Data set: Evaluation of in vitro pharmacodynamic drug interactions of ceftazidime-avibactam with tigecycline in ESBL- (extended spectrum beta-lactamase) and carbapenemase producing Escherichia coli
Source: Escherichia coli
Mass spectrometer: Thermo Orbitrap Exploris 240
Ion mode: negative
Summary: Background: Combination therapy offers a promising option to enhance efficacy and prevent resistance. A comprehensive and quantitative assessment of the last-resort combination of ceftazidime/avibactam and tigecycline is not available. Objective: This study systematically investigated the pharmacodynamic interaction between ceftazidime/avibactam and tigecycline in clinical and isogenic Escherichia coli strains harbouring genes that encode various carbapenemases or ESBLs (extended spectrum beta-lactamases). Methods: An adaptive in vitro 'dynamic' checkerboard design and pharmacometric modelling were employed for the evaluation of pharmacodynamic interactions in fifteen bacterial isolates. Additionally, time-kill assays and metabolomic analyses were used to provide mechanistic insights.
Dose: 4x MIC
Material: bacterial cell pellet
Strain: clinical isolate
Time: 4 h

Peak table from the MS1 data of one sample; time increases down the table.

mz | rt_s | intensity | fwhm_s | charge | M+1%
257.078 | 705 | 1.5e6 | 5 | 1 | 9
279.060 | 705 | 8.5e4 | 5 | - | -
61.018 | 707 | 2.0e6 | 5 | - | -
106.041 | 707 | 2.6e5 | 3 | - | -
65.015 | 707 | 2.4e5 | 65 | - | -
116.929 | 707 | 5.2e5 | 9 | - | -
117.019 | 708 | 1.9e6 | 3 | - | -
73.030 | 708 | 6.2e5 | 12 | - | -
156.991 | 708 | 4.6e5 | 18 | - | -
117.016 | 711 | 1.2e5 | 3 | - | -
117.017 | 712 | 1.3e5 | 3 | - | -
117.037 | 712 | 1.2e5 | 4 | - | -
117.002 | 712 | 9.9e4 | 3 | 1 | 12
61.018 | 713 | 1.9e6 | 4 | - | -
73.030 | 714 | 2.2e6 | 6 | - | -
155.002 | 714 | 5.3e5 | 11 | - | -
83.025 | 714 | 4.1e5 | 19 | - | -
106.041 | 714 | 2.2e5 | 2 | - | -
117.002 | 714 | 1.4e5 | 2 | 1 | 9
117.017 | 715 | 1.7e5 | 8 | - | -
146.966 | 715 | 2.0e6 | 25 | - | -
145.051 | 715 | 9.9e4 | 11 | - | -
61.018 | 717 | 2.1e6 | 9 | - | -
201.997 | 720 | 9.0e5 | 6 | 1 | 5
221.005 | 720 | 1.5e5 | 13 | - | -
199.023 | 720 | 1.4e5 | 6 | - | -
316.966 | 720 | 1.1e5 | 5 | - | -
99.009 | 720 | 7.5e5 | 7 | 1 | 5
257.028 | 720 | 4.4e5 | 4 | 1 | 13
300.992 | 720 | 1.7e5 | 4 | - | -
279.010 | 720 | 1.5e5 | 4 | - | -
216.945 | 721 | 4.4e5 | 6 | 1 | 5
145.014 | 721 | 4.4e5 | 4 | - | -
171.007 | 722 | 1.9e5 | 8 | - | -
61.018 | 722 | 2.0e6 | 4 | - | -
401.016 | 723 | 3.2e5 | 9 | 1 | 10
229.012 | 724 | 2.0e5 | 6 | - | -
145.014 | 724 | 1.9e6 | 3 | - | -
101.025 | 724 | 7.3e5 | 3 | - | -
155.002 | 726 | 5.4e5 | 10 | - | -
347.040 | 726 | 3.3e5 | 7 | 1 | 11
227.937 | 726 | 1.0e5 | 6 | - | -
61.018 | 726 | 2.0e6 | 3 | - | -
208.935 | 726 | 2.3e5 | 26 | - | -
232.130 | 726 | 1.1e5 | 7 | 1 | 16
146.018 | 726 | 1.1e5 | 5 | - | -
286.912 | 726 | 8.8e4 | 26 | - | -
606.074 | 727 | 2.1e6 | 6 | 1 | 18
302.534 | 727 | 2.7e5 | 6 | 2 | 26
210.932 | 727 | 9.2e4 | 26 | - | -
61.018 | 727 | 2.0e6 | 4 | - | -
116.929 | 727 | 6.2e5 | 9 | - | -
628.056 | 727 | 3.6e5 | 6 | 1 | 19
136.892 | 727 | 2.5e5 | 4 | - | -
106.041 | 727 | 1.4e5 | 3 | - | -
83.025 | 728 | 3.7e5 | 3 | - | -
89.025 | 728 | 3.4e5 | 29 | - | -
232.925 | 729 | 9.0e4 | 25 | - | -
257.078 | 730 | 8.9e4 | 6 | - | -
131.035 | 730 | 2.4e5 | 14 | - | -
146.966 | 731 | 1.7e6 | 3 | - | -
306.050 | 731 | 2.1e5 | 8 | 1 | 10
179.038 | 731 | 1.6e5 | 21 | - | -
61.018 | 732 | 1.9e6 | 3 | - | -
243.099 | 732 | 1.0e6 | 5 | 1 | 10
116.929 | 732 | 6.0e5 | 4 | - | -
155.002 | 732 | 5.0e5 | 4 | - | -
119.947 | 732 | 1.1e5 | 43 | - | -
156.991 | 733 | 4.0e5 | 4 | - | -
117.020 | 735 | 7.0e5 | 2 | - | -
172.958 | 736 | 2.9e5 | 25 | - | -
247.094 | 736 | 8.0e5 | 6 | 1 | 9
410.028 | 736 | 1.0e5 | 9 | 1 | 14
155.002 | 737 | 4.9e5 | 3 | - | -
127.002 | 737 | 2.7e5 | 6 | 1 | 5
117.020 | 738 | 5.2e5 | 12 | - | -
196.995 | 739 | 1.2e5 | 25 | - | -
155.002 | 739 | 4.8e5 | 4 | - | -
91.030 | 741 | 8.8e4 | 99 | - | -
147.030 | 742 | 2.0e6 | 5 | - | -
116.929 | 742 | 4.8e5 | 11 | - | -
562.048 | 742 | 2.8e5 | 5 | 1 | 15
766.108 | 742 | 1.7e5 | 9 | 1 | 29
393.542 | 742 | 3.6e5 | 9 | - | -
136.892 | 742 | 1.7e5 | 6 | - | -
606.075 | 742 | 1.6e5 | 7 | 1 | 26
383.549 | 742 | 1.3e5 | 9 | - | -
401.529 | 742 | 9.6e4 | 8 | 2 | 40
127.001 | 743 | 2.6e5 | 15 | - | -
255.110 | 743 | 1.8e5 | 6 | 1 | 9
250.982 | 743 | 1.6e5 | 26 | - | -
273.121 | 744 | 9.1e5 | 6 | 1 | 10
383.554 | 744 | 1.8e5 | 10 | - | -
295.103 | 744 | 9.9e4 | 4 | - | -
146.966 | 744 | 1.1e6 | 3 | - | -
83.025 | 744 | 4.3e5 | 26 | - | -
106.041 | 744 | 1.8e5 | 4 | - | -
278.001 | 744 | 1.2e5 | 29 | - | -
216.136 | 744 | 9.7e4 | 8 | 1 | 10
155.002 | 745 | 5.1e5 | 11 | - | -
73.030 | 745 | 4.4e5 | 6 | - | -
132.868 | 745 | 2.1e5 | 35 | - | -
96.970 | 747 | 1.8e6 | 3 | - | -
313.931 | 747 | 1.2e5 | 29 | - | -
235.954 | 747 | 1.1e5 | 28 | - | -
61.018 | 747 | 2.0e6 | 16 | - | -
233.078 | 747 | 1.2e6 | 4 | 1 | 7
134.895 | 747 | 9.7e5 | 31 | - | -
78.959 | 747 | 7.7e5 | 4 | - | -
129.020 | 747 | 3.0e5 | 16 | 1 | 6
136.892 | 747 | 2.7e5 | 23 | - | -
245.115 | 747 | 2.5e5 | 5 | 1 | 12
227.104 | 748 | 9.1e4 | 5 | - | -
246.955 | 749 | 1.0e5 | 8 | - | -
191.020 | 749 | 7.9e5 | 3 | - | -
182.997 | 749 | 1.7e5 | 7 | - | -
192.912 | 749 | 1.3e5 | 23 | - | -
61.018 | 750 | 1.9e6 | 4 | - | -
272.883 | 750 | 5.7e5 | 31 | - | -
314.906 | 750 | 2.5e5 | 9 | - | -
434.865 | 750 | 1.1e5 | 9 | - | -
207.992 | 750 | 9.9e4 | 5 | - | -
229.012 | 750 | 9.3e4 | 7 | - | -
176.936 | 751 | 6.0e5 | 7 | - | -
231.099 | 751 | 4.2e5 | 6 | 1 | 9
197.895 | 751 | 2.4e5 | 4 | 1 | 13
213.088 | 751 | 2.0e5 | 4 | 1 | 10
274.873 | 751 | 1.2e5 | 4 | - | -
254.914 | 751 | 1.1e5 | 6 | - | -
329.076 | 751 | 9.8e4 | 5 | - | -
78.959 | 751 | 9.2e5 | 7 | - | -
194.947 | 751 | 7.7e5 | 7 | - | -
174.947 | 751 | 4.4e5 | 9 | - | -
216.929 | 751 | 2.8e5 | 11 | - | -
178.885 | 751 | 2.1e5 | 4 | - | -
412.883 | 751 | 1.3e5 | 6 | - | -
87.009 | 751 | 9.9e4 | 29 | - | -
195.906 | 752 | 4.1e5 | 13 | - | -
273.883 | 752 | 1.3e5 | 25 | - | -
336.888 | 752 | 1.2e5 | 12 | - | -
175.025 | 752 | 1.2e5 | 7 | - | -
152.987 | 752 | 4.5e5 | 6 | 1 | 3
184.959 | 752 | 2.1e5 | 5 | - | -
205.036 | 752 | 1.4e5 | 11 | 1 | 9
198.918 | 752 | 1.2e5 | 10 | - | -
178.973 | 753 | 2.4e5 | 15 | - | -
257.975 | 753 | 1.8e5 | 6 | - | -
61.018 | 755 | 2.0e6 | 3 | - | -
155.002 | 755 | 5.1e5 | 6 | - | -
156.991 | 756 | 3.8e5 | 8 | - | -
156.991 | 756 | 4.0e5 | 2 | - | -
65.015 | 757 | 2.0e5 | 31 | - | -
61.018 | 758 | 2.0e6 | 7 | - | -
217.083 | 759 | 1.0e6 | 5 | 1 | 8
73.030 | 759 | 4.9e5 | 15 | - | -
127.001 | 759 | 2.2e5 | 91 | - | -
89.025 | 761 | 3.4e5 | 16 | - | -
545.981 | 761 | 8.8e4 | 9 | - | -
147.030 | 762 | 1.1e6 | 4 | - | -
61.018 | 763 | 2.1e6 | 3 | - | -
73.030 | 763 | 4.6e5 | 14 | - | -
587.030 | 763 | 4.1e5 | 5 | 1 | 16
191.020 | 763 | 3.6e5 | 8 | - | -
62.784 | 763 | 2.3e5 | 4 | - | -
603.004 | 763 | 1.2e5 | 5 | 1 | 21
685.007 | 763 | 1.2e5 | 5 | 1 | 20
448.005 | 763 | 1.9e5 | 9 | 1 | 15
155.002 | 764 | 5.3e5 | 7 | - | -
156.991 | 764 | 3.9e5 | 6 | - | -
618.086 | 765 | 2.7e5 | 6 | 1 | 20
356.104 | 765 | 1.1e5 | 23 | - | -
404.049 | 766 | 1.1e5 | 7 | 1 | 18
233.078 | 768 | 1.9e6 | 6 | 1 | 8
155.002 | 768 | 5.3e5 | 4 | - | -
442.004 | 768 | 9.2e4 | 6 | - | -
83.025 | 768 | 4.0e5 | 16 | - | -
179.038 | 768 | 1.6e5 | 28 | 1 | 11
420.022 | 768 | 1.4e5 | 7 | - | -
246.028 | 769 | 2.2e5 | 12 | - | -
89.025 | 769 | 3.5e5 | 25 | - | -
269.013 | 770 | 2.8e5 | 13 | - | -
246.034 | 770 | 8.9e4 | 11 | - | -
124.020 | 771 | 1.7e5 | 11 | 1 | 7
106.041 | 771 | 1.4e5 | 3 | - | -
261.038 | 772 | 8.7e5 | 6 | 1 | 7
155.002 | 772 | 5.2e5 | 4 | - | -
71.014 | 772 | 2.0e5 | 3 | - | -
115.004 | 774 | 1.4e6 | 3 | - | -
155.002 | 775 | 5.5e5 | 3 | - | -
156.991 | 775 | 3.9e5 | 21 | - | -
338.545 | 775 | 1.7e6 | 7 | 2 | 22
678.095 | 776 | 4.5e5 | 8 | 1 | 24
116.929 | 776 | 3.3e5 | 46 | - | -
349.536 | 776 | 1.1e5 | 8 | 2 | 29
83.025 | 776 | 4.2e5 | 8 | - | -
71.014 | 777 | 8.9e5 | 4 | 1 | 3
146.966 | 777 | 5.3e5 | 14 | - | -
119.017 | 778 | 2.4e5 | 51 | - | -
61.018 | 780 | 2.0e6 | 12 | - | -
146.966 | 780 | 9.0e5 | 6 | - | -
289.033 | 780 | 2.2e5 | 7 | 1 | 11
106.041 | 781 | 2.0e5 | 2 | - | -
83.025 | 781 | 3.8e5 | 3 | - | -
61.018 | 782 | 1.9e6 | 2 | - | -
155.002 | 782 | 5.7e5 | 7 | - | -
146.966 | 783 | 1.0e6 | 9 | - | -
61.018 | 784 | 1.9e6 | 2 | - | -
83.025 | 784 | 3.7e5 | 5 | - | -
61.018 | 784 | 1.9e6 | 5 | - | -
73.030 | 785 | 4.5e5 | 21 | - | -
61.018 | 786 | 1.9e6 | 4 | - | -
362.052 | 786 | 1.4e6 | 7 | 1 | 10
173.009 | 786 | 6.6e5 | 7 | 1 | 7
85.030 | 786 | 1.1e5 | 11 | - | -
384.034 | 786 | 1.0e5 | 7 | - | -
129.020 | 786 | 3.1e5 | 4 | - | -
65.015 | 786 | 1.9e5 | 28 | - | -
639.109 | 787 | 3.2e5 | 6 | 1 | 25
242.151 | 787 | 2.6e5 | 9 | 1 | 13
203.068 | 787 | 1.5e5 | 6 | 1 | 10
61.989 | 789 | 1.8e5 | 3 | 1 | 8
83.025 | 790 | 4.0e5 | 6 | - | -
423.031 | 792 | 1.1e5 | 21 | 1 | 17
155.002 | 793 | 5.6e5 | 9 | - | -
402.996 | 794 | 8.3e5 | 8 | 1 | 10
424.978 | 794 | 1.0e5 | 8 | 1 | 12
61.018 | 796 | 1.9e6 | 3 | - | -
83.025 | 796 | 4.4e5 | 7 | - | -
61.018 | 797 | 1.9e6 | 2 | - | -
146.966 | 797 | 9.4e5 | 11 | - | -
232.925 | 798 | 1.2e5 | 41 | - | -
156.991 | 798 | 3.6e5 | 3 | - | -
106.041 | 799 | 2.5e5 | 2 | - | -
61.018 | 800 | 1.9e6 | 4 | - | -
480.982 | 800 | 9.1e4 | 9 | - | -
460.206 | 800 | 9.0e4 | 7 | 1 | 25
83.025 | 801 | 4.2e5 | 7 | - | -
250.982 | 801 | 2.1e5 | 35 | 1 | 4
61.018 | 802 | 1.9e6 | 4 | - | -
278.001 | 804 | 1.8e5 | 43 | - | -
531.242 | 804 | 7.2e5 | 6 | 1 | 22
65.015 | 804 | 2.3e5 | 19 | - | -
313.931 | 804 | 2.1e5 | 44 | - | -
286.912 | 804 | 1.5e5 | 39 | - | -
208.935 | 805 | 3.7e5 | 43 | - | -
61.018 | 806 | 1.9e6 | 5 | - | -
235.954 | 806 | 2.0e5 | 26 | - | -
210.932 | 806 | 1.6e5 | 39 | - | -
96.960 | 806 | 1.5e6 | 4 | - | -
155.002 | 806 | 6.1e5 | 9 | - | -
184.002 | 806 | 1.3e5 | 9 | - | -
96.960 | 807 | 2.0e6 | 3 | - | -
133.014 | 808 | 1.1e6 | 4 | 1 | 5
191.020 | 808 | 9.2e5 | 3 | 1 | 9
136.892 | 808 | 4.4e5 | 8 | - | -
61.018 | 808 | 2.0e6 | 6 | - | -
149.009 | 808 | 9.5e5 | 6 | 1 | 4
89.025 | 808 | 3.6e5 | 28 | - | -
259.023 | 808 | 1.8e5 | 6 | 1 | 7
135.895 | 808 | 1.4e5 | 8 | - | -
133.992 | 808 | 1.4e5 | 8 | - | -
345.095 | 808 | 1.3e5 | 5 | 1 | 15
237.953 | 808 | 1.3e5 | 5 | - | -
174.938 | 809 | 1.5e6 | 3 | - | -
195.906 | 809 | 1.3e6 | 4 | 1 | 8
134.895 | 809 | 1.3e6 | 6 | - | -
236.953 | 809 | 8.8e5 | 5 | 1 | 2
155.002 | 809 | 6.4e5 | 9 | 1 | 3
252.915 | 809 | 5.3e5 | 3 | - | -
192.912 | 809 | 4.2e5 | 4 | - | -
236.988 | 809 | 2.9e5 | 4 | - | -
216.910 | 809 | 2.7e5 | 5 | - | -
252.983 | 809 | 2.5e5 | 4 | - | -
98.956 | 809 | 2.5e5 | 4 | - | -
205.036 | 809 | 2.1e5 | 5 | - | -
196.895 | 809 | 1.9e5 | 4 | - | -
138.971 | 809 | 1.8e5 | 4 | - | -
196.903 | 809 | 1.7e5 | 4 | 1 | 12
196.905 | 809 | 1.1e5 | 4 | 1 | 14
265.148 | 809 | 1.0e5 | 4 | - | -
285.011 | 809 | 9.7e4 | 3 | - | -
273.891 | 809 | 9.4e4 | 4 | - | -
311.169 | 809 | 9.3e4 | 3 | - | -
175.937 | 809 | 9.1e4 | 3 | - | -
200.945 | 810 | 8.6e4 | 10 | - | -
116.929 | 810 | 6.2e5 | 29 | - | -
158.939 | 810 | 2.5e5 | 16 | - | -
356.172 | 811 | 9.7e4 | 7 | - | -
73.030 | 812 | 4.5e5 | 4 | - | -
313.931 | 813 | 2.3e5 | 24 | - | -
61.018 | 814 | 1.8e6 | 4 | - | -
83.025 | 815 | 4.3e5 | 11 | - | -
65.015 | 815 | 2.1e5 | 3 | - | -
179.038 | 815 | 1.7e5 | 54 | - | -
386.017 | 815 | 1.1e5 | 9 | - | -
61.018 | 816 | 1.9e6 | 2 | - | -
146.966 | 816 | 5.7e5 | 4 | - | -
119.017 | 817 | 2.2e5 | 31 | - | -
146.966 | 819 | 7.2e5 | 2 | - | -
156.991 | 819 | 3.6e5 | 7 | - | -
155.002 | 820 | 6.2e5 | 5 | - | -
146.966 | 821 | 7.5e5 | 7 | - | -
83.025 | 821 | 4.3e5 | 7 | - | -
232.925 | 821 | 1.2e5 | 24 | - | -
96.970 | 822 | 2.7e5 | 90 | - | -
184.986 | 823 | 2.5e5 | 8 | - | -
156.991 | 824 | 3.7e5 | 16 | - | -
83.025 | 825 | 6.1e5 | 9 | - | -
65.015 | 825 | 3.2e5 | 16 | - | -
106.041 | 825 | 3.2e5 | 3 | - | -
91.030 | 825 | 1.0e5 | 58 | - | -
250.982 | 825 | 2.3e5 | 27 | - | -
155.002 | 826 | 5.8e5 | 4 | - | -
302.147 | 826 | 2.1e5 | 6 | 1 | 12
179.038 | 828 | 1.5e5 | 3 | - | -
119.017 | 830 | 2.2e5 | 5 | - | -
808.623 | 831 | 1.9e5 | 9 | 3 | 100
286.912 | 831 | 1.8e5 | 24 | - | -
208.935 | 832 | 4.6e5 | 27 | - | -
429.088 | 832 | 2.4e5 | 23 | 1 | 11
318.131 | 833 | 1.4e6 | 6 | 1 | 12
73.030 | 833 | 4.8e5 | 21 | - | -
340.113 | 833 | 1.2e5 | 6 | 1 | 17
155.002 | 833 | 6.4e5 | 11 | - | -
83.025 | 833 | 4.5e5 | 3 | - | -
235.954 | 833 | 1.8e5 | 28 | - | -
210.932 | 833 | 1.8e5 | 26 | - | -
106.041 | 833 | 1.7e5 | 8 | - | -
61.018 | 834 | 2.1e6 | 18 | - | -
274.141 | 835 | 1.4e6 | 6 | 1 | 12
83.025 | 835 | 4.2e5 | 5 | - | -
89.025 | 835 | 3.4e5 | 23 | - | -
165.020 | 836 | 4.0e5 | 53 | - | -
61.018 | 837 | 2.1e6 | 2 | - | -
306.077 | 838 | 1.9e5 | 11 | 1 | 15
179.038 | 838 | 1.7e5 | 8 | - | -
61.018 | 838 | 2.2e6 | 2 | - | -
411.150 | 838 | 1.0e6 | 8 | 1 | 16
191.020 | 838 | 4.4e5 | 6 | - | -
427.124 | 838 | 3.6e5 | 8 | 1 | 17
149.009 | 838 | 3.1e5 | 9 | - | -
205.036 | 838 | 1.7e5 | 7 | 1 | 9
236.988 | 838 | 1.7e5 | 6 | - | -
426.023 | 838 | 1.7e5 | 11 | - | -
489.093 | 838 | 1.1e5 | 4 | 1 | 25
505.989 | 839 | 8.4e5 | 10 | 1 | 12
73.030 | 839 | 4.8e5 | 11 | - | -
445.088 | 839 | 2.4e5 | 6 | 1 | 16
433.132 | 839 | 1.9e5 | 10 | - | -
779.343 | 839 | 1.5e5 | 4 | 1 | 43
263.476 | 839 | 1.2e5 | 9 | 2 | 18
801.325 | 839 | 1.2e5 | 6 | 1 | 49
386.122 | 839 | 1.1e5 | 6 | - | -
469.120 | 840 | 6.0e5 | 4 | 1 | 18
89.025 | 840 | 3.9e5 | 27 | - | -
487.136 | 840 | 9.0e4 | 6 | - | -
133.014 | 840 | 2.2e6 | 24 | - | -
83.025 | 840 | 4.4e5 | 12 | - | -
119.017 | 840 | 2.4e5 | 13 | 1 | 5
449.106 | 841 | 1.4e5 | 10 | 1 | 17
61.018 | 843 | 2.1e6 | 6 | - | -
235.954 | 843 | 2.2e5 | 14 | - | -
208.935 | 843 | 4.9e5 | 12 | - | -
288.909 | 843 | 1.0e5 | 11 | - | -
313.931 | 844 | 2.5e5 | 12 | - | -
146.966 | 845 | 4.6e5 | 4 | - | -
116.929 | 845 | 4.2e5 | 19 | - | -
286.912 | 845 | 2.1e5 | 11 | - | -
156.991 | 846 | 3.6e5 | 12 | - | -
155.002 | 846 | 6.4e5 | 6 | - | -
272.884 | 846 | 3.4e5 | 11 | - | -
127.001 | 846 | 1.6e5 | 237 | - | -
61.018 | 847 | 1.9e6 | 3 | - | -
402.012 | 847 | 1.3e6 | 8 | 1 | 9
423.994 | 847 | 1.4e5 | 8 | 1 | 12
106.041 | 848 | 2.0e5 | 4 | - | -
210.932 | 848 | 1.9e5 | 13 | - | -
179.038 | 848 | 1.7e5 | 9 | - | -
275.089 | 849 | 4.0e5 | 6 | 1 | 12
61.018 | 851 | 1.9e6 | 3 | - | -
146.966 | 851 | 7.2e5 | 4 | - | -
604.070 | 852 | 2.0e5 | 6 | 1 | 17
620.054 | 853 | 1.4e5 | 6 | 1 | 24
73.030 | 854 | 4.5e5 | 11 | - | -
119.017 | 854 | 2.4e5 | 31 | - | -
83.025 | 855 | 4.1e5 | 7 | - | -
255.108 | 855 | 1.9e5 | 14 | 1 | 13
389.214 | 855 | 9.0e4 | 9 | - | -
178.121 | 856 | 5.8e5 | 9 | - | -
131.083 | 856 | 3.9e5 | 9 | 1 | 6
375.219 | 856 | 2.0e5 | 10 | - | -
359.257 | 856 | 1.5e5 | 9 | - | -
569.345 | 856 | 1.3e5 | 7 | - | -
160.083 | 856 | 1.0e5 | 12 | - | -
527.348 | 856 | 9.4e4 | 6 | 1 | 17
395.234 | 856 | 9.2e4 | 8 | - | -
136.100 | 856 | 6.7e5 | 9 | - | -
381.239 | 856 | 2.2e5 | 9 | - | -
533.369 | 856 | 2.0e5 | 7 | - | -
162.098 | 856 | 1.9e5 | 9 | - | -
